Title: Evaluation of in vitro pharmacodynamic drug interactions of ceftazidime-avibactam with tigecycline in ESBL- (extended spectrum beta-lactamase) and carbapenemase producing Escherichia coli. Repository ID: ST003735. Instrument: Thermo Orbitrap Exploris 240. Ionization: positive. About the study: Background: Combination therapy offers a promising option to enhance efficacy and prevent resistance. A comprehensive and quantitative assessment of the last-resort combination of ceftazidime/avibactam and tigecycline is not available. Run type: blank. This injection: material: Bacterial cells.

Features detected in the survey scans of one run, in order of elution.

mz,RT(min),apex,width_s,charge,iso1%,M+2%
276.155,14.58,2.7e5,8,-,-,-
253.155,14.58,4.3e4,11,-,-,-
109.076,14.58,3.3e4,52,-,-,-
146.165,14.61,4.3e5,35,-,-,-
457.906,14.61,5.6e4,18,-,-,-
599.056,14.61,4.9e4,5,-,-,-
597.285,14.61,3.7e4,18,-,-,-
147.081,14.61,3.2e4,20,-,-,-
312.207,14.62,7.1e4,23,-,-,-
234.145,14.62,6.9e4,10,-,-,-
584.300,14.62,5.2e4,12,-,-,-
116.054,14.62,5.1e4,62,-,-,-
247.111,14.62,4.2e4,10,-,-,-
512.415,14.62,3.6e4,10,-,-,-
598.806,14.64,6.8e4,6,-,-,-
240.170,14.64,4.3e4,150,-,-,-
122.071,14.64,3.3e4,7,-,-,-
282.145,14.64,3.3e4,8,-,-,-
506.930,14.65,4.0e4,11,-,-,-
221.103,14.65,3.8e4,39,-,-,-
122.078,14.67,8.6e4,13,-,-,-
288.191,14.67,3.3e4,19,-,-,-
184.985,14.67,3.3e4,16,-,-,-
180.077,14.67,3.2e4,14,-,-,-
132.065,14.68,1.3e6,4,-,-,-
340.223,14.68,4.2e4,30,-,-,-
306.306,14.68,3.7e4,98,-,-,-
133.098,14.68,3.5e4,6,-,-,-
74.060,14.70,6.8e5,5,-,-,-
141.113,14.70,4.1e4,153,-,-,-
682.314,14.70,4.0e4,10,-,-,-
159.124,14.70,3.8e4,9,-,-,-
274.187,14.70,3.6e4,14,-,-,-
231.218,14.71,4.7e4,23,-,-,-
168.077,14.71,4.2e4,34,-,-,-
271.201,14.71,3.9e4,14,-,-,-
706.349,14.71,3.7e4,13,-,-,-
125.107,14.73,4.5e4,70,-,-,-
122.063,14.75,3.8e4,53,-,-,-
164.930,14.75,3.7e4,18,-,-,-
132.065,14.76,1.3e6,6,-,-,-
245.233,14.76,2.1e5,22,-,-,-
181.097,14.76,9.8e4,7,-,-,-
285.144,14.76,4.1e4,18,-,-,-
798.404,14.76,3.7e4,11,-,-,-
491.270,14.78,3.7e4,11,-,-,-
131.049,14.79,3.5e4,18,-,-,-
100.076,14.81,6.8e5,26,-,-,-
160.133,14.81,3.6e4,18,-,-,-
307.165,14.81,3.4e4,26,-,-,-
106.068,14.82,3.3e4,29,-,-,-
90.055,14.84,1.8e6,11,-,-,-
706.016,14.84,5.2e4,9,-,-,-
253.155,14.84,3.8e4,6,-,-,-
312.192,14.84,3.3e4,41,-,-,-
537.535,14.85,4.0e4,36,-,-,-
246.237,14.85,3.9e4,18,-,-,-
97.039,14.85,3.8e4,26,-,-,-
203.103,14.85,3.3e4,9,-,-,-
120.065,14.87,1.8e6,5,-,-,-
106.050,14.87,5.3e5,20,-,-,-
76.039,14.87,2.4e5,57,-,-,-
116.143,14.87,4.4e4,32,-,-,-
116.089,14.87,3.8e4,15,-,-,-
100.076,14.88,6.2e5,4,-,-,-
68.049,14.88,3.4e4,52,-,-,-
714.866,14.90,3.7e4,14,-,-,-
228.418,14.91,6.6e4,21,-,-,-
132.065,14.93,1.3e6,5,-,-,-
181.097,14.93,1.0e5,11,-,-,-
133.098,14.93,3.6e4,6,-,-,-
175.086,14.93,3.3e4,8,-,-,-
167.089,14.95,4.1e5,197,-,-,-
152.082,14.96,5.1e4,50,-,-,-
731.356,14.96,4.3e4,21,-,-,-
684.202,14.96,3.4e4,26,-,-,-
90.055,14.98,1.7e6,5,-,-,-
610.650,14.98,5.3e4,9,-,-,-
598.806,14.98,4.7e4,7,-,-,-
244.173,14.98,4.2e4,81,-,-,-
247.111,14.98,3.6e4,15,-,-,-
202.107,14.98,3.4e4,33,-,-,-
220.133,14.98,3.4e4,18,-,-,-
338.207,14.99,3.8e4,51,-,-,-
74.060,15.01,6.9e5,6,1,6,-
426.222,15.02,4.2e4,10,-,-,-
565.566,15.02,3.4e4,19,-,-,-
229.174,15.04,4.3e4,74,-,-,-
132.065,15.05,1.3e6,15,-,-,-
106.050,15.05,4.8e5,18,-,-,-
226.130,15.05,3.4e4,37,-,-,-
469.270,15.07,3.5e4,11,-,-,-
234.153,15.07,3.5e4,8,-,-,-
822.386,15.07,3.3e4,5,-,-,-
116.053,15.08,5.8e4,60,-,-,-
134.035,15.08,3.3e4,31,-,-,-
61.011,15.08,3.3e4,49,-,-,-
375.734,15.10,6.6e4,21,-,-,-
250.118,15.10,3.4e4,14,-,-,-
268.165,15.12,4.5e4,4,-,-,-
